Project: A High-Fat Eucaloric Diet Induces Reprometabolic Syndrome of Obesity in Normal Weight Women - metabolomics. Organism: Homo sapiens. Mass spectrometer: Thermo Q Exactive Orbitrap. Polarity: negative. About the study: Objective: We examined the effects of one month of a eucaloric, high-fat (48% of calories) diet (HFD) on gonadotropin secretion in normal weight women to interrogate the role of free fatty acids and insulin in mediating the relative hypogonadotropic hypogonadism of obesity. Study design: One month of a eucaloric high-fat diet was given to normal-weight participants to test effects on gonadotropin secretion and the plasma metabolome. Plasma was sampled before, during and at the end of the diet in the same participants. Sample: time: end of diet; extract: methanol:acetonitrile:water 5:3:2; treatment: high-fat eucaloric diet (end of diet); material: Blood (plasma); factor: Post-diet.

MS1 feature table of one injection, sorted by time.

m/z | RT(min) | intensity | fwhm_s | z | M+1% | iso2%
134.957 | 1.87 | 1.9e5 | 4 | - | - | -
71.271 | 1.87 | 1.8e5 | 4 | - | - | -
269.212 | 1.87 | 1.4e5 | 5 | - | - | -
143.070 | 1.87 | 1.3e5 | 19 | - | - | -
329.109 | 1.87 | 1.1e5 | 3 | - | - | -
103.039 | 1.87 | 1.0e5 | 31 | - | - | -
383.193 | 1.87 | 1.0e5 | 3 | - | - | -
169.086 | 1.87 | 9.3e4 | 13 | - | - | -
734.412 | 1.87 | 9.0e4 | 3 | - | - | -
65.141 | 1.87 | 8.9e4 | 4 | - | - | -
794.432 | 1.87 | 8.4e4 | 3 | - | - | -
489.147 | 1.87 | 8.1e4 | 3 | - | - | -
282.084 | 1.87 | 7.9e4 | 4 | - | - | -
269.069 | 1.87 | 7.8e4 | 4 | - | - | -
249.116 | 1.87 | 7.6e4 | 4 | - | - | -
111.044 | 1.87 | 7.3e4 | 10 | - | - | -
66.643 | 1.87 | 7.1e4 | 3 | - | - | -
449.035 | 1.87 | 7.0e4 | 3 | - | - | -
74.989 | 1.87 | 7.0e4 | 8 | - | - | -
256.847 | 1.87 | 7.0e4 | 7 | - | - | -
427.128 | 1.87 | 6.5e4 | 3 | - | - | -
309.153 | 1.87 | 6.2e4 | 2 | - | - | -
329.234 | 1.87 | 6.1e4 | 9 | - | - | -
391.027 | 1.87 | 6.0e4 | 5 | - | - | -
99.007 | 1.87 | 5.9e4 | 9 | - | - | -
165.019 | 1.87 | 5.5e4 | 4 | - | - | -
375.043 | 1.87 | 5.0e4 | 3 | - | - | -
381.048 | 1.88 | 3.5e5 | 4 | - | - | -
425.131 | 1.88 | 2.3e5 | 4 | - | - | -
367.087 | 1.88 | 2.2e5 | 4 | - | - | -
353.071 | 1.88 | 2.2e5 | 4 | - | - | -
76.967 | 1.88 | 2.2e5 | 4 | - | - | -
521.119 | 1.88 | 2.0e5 | 3 | 1 | 44 | -
122.032 | 1.88 | 2.0e5 | 4 | - | - | -
517.270 | 1.88 | 1.6e5 | 2 | - | - | -
537.238 | 1.88 | 1.6e5 | 2 | - | - | -
381.103 | 1.88 | 1.6e5 | 4 | - | - | -
74.775 | 1.88 | 1.4e5 | 4 | - | - | -
389.069 | 1.88 | 1.4e5 | 5 | - | - | -
219.041 | 1.88 | 1.2e5 | 2 | - | - | -
209.004 | 1.88 | 1.1e5 | 13 | - | - | -
378.242 | 1.88 | 9.8e4 | 8 | - | - | -
360.012 | 1.88 | 9.3e4 | 3 | - | - | -
322.082 | 1.88 | 8.8e4 | 4 | - | - | -
608.357 | 1.88 | 7.5e4 | 3 | - | - | -
289.077 | 1.88 | 7.1e4 | 4 | - | - | -
445.009 | 1.88 | 7.1e4 | 2 | - | - | -
369.045 | 1.88 | 7.1e4 | 4 | - | - | -
198.931 | 1.88 | 6.9e4 | 5 | - | - | -
409.236 | 1.88 | 6.9e4 | 7 | - | - | -
571.096 | 1.88 | 6.9e4 | 3 | - | - | -
303.093 | 1.88 | 6.2e4 | 4 | - | - | -
215.165 | 1.88 | 2.7e5 | 3 | - | - | -
101.059 | 1.88 | 2.4e5 | 26 | - | - | -
91.002 | 1.88 | 2.3e5 | 17 | - | - | -
243.072 | 1.88 | 1.4e5 | 4 | - | - | -
263.132 | 1.88 | 1.2e5 | 4 | - | - | -
223.046 | 1.88 | 1.1e5 | 4 | - | - | -
100.003 | 1.88 | 1.1e5 | 58 | - | - | -
116.931 | 1.88 | 1.0e5 | 7 | - | - | -
341.001 | 1.88 | 9.3e4 | 4 | - | - | -
156.000 | 1.88 | 9.0e4 | 24 | - | - | -
77.968 | 1.88 | 4.4e4 | 2 | - | - | -
276.054 | 1.89 | 3.0e5 | 4 | - | - | -
324.094 | 1.89 | 1.4e5 | 4 | - | - | -
135.044 | 1.89 | 1.4e5 | 5 | - | - | -
156.998 | 1.89 | 7.0e4 | 25 | - | - | -
305.161 | 1.89 | 6.8e4 | 9 | - | - | -
304.071 | 1.89 | 5.7e4 | 2 | - | - | -
137.023 | 1.89 | 5.7e4 | 3 | - | - | -
125.054 | 1.89 | 5.1e4 | 3 | - | - | -
248.080 | 1.89 | 3.0e5 | 3 | - | - | -
321.174 | 1.89 | 1.6e5 | 2 | - | - | -
619.289 | 1.89 | 1.2e5 | 2 | - | - | -
303.074 | 1.89 | 7.1e4 | 4 | - | - | -
122.024 | 1.89 | 6.2e4 | 12 | - | - | -
102.018 | 1.89 | 4.2e4 | 5 | - | - | -
73.028 | 1.90 | 2.8e5 | 39 | - | - | -
551.254 | 1.90 | 2.7e5 | 2 | - | - | -
182.988 | 1.90 | 1.8e5 | 5 | - | - | -
134.024 | 1.90 | 1.6e5 | 4 | - | - | -
566.346 | 1.90 | 1.5e5 | 8 | - | - | -
780.416 | 1.90 | 1.1e5 | 4 | 1 | 44 | -
127.039 | 1.90 | 1.1e5 | 15 | - | - | -
323.169 | 1.90 | 8.0e4 | 2 | - | - | -
183.012 | 1.90 | 6.5e4 | 4 | - | - | -
156.920 | 1.90 | 6.1e4 | 6 | - | - | -
81.044 | 1.90 | 6.0e4 | 3 | - | - | -
92.726 | 1.90 | 5.8e4 | 8 | - | - | -
167.071 | 1.90 | 4.6e4 | 4 | - | - | -
255.196 | 1.90 | 4.3e4 | 3 | - | - | -
291.200 | 1.90 | 3.9e5 | 2 | 1 | 22 | -
279.164 | 1.90 | 3.5e5 | 2 | - | - | -
136.890 | 1.90 | 2.9e5 | 8 | - | - | -
243.160 | 1.90 | 2.6e5 | 4 | - | - | -
211.046 | 1.90 | 2.5e5 | 2 | - | - | -
166.040 | 1.90 | 1.4e5 | 2 | - | - | -
135.894 | 1.90 | 1.3e5 | 7 | - | - | -
595.495 | 1.90 | 1.3e5 | 8 | 1 | 50 | -
116.933 | 1.90 | 7.3e4 | 8 | - | - | -
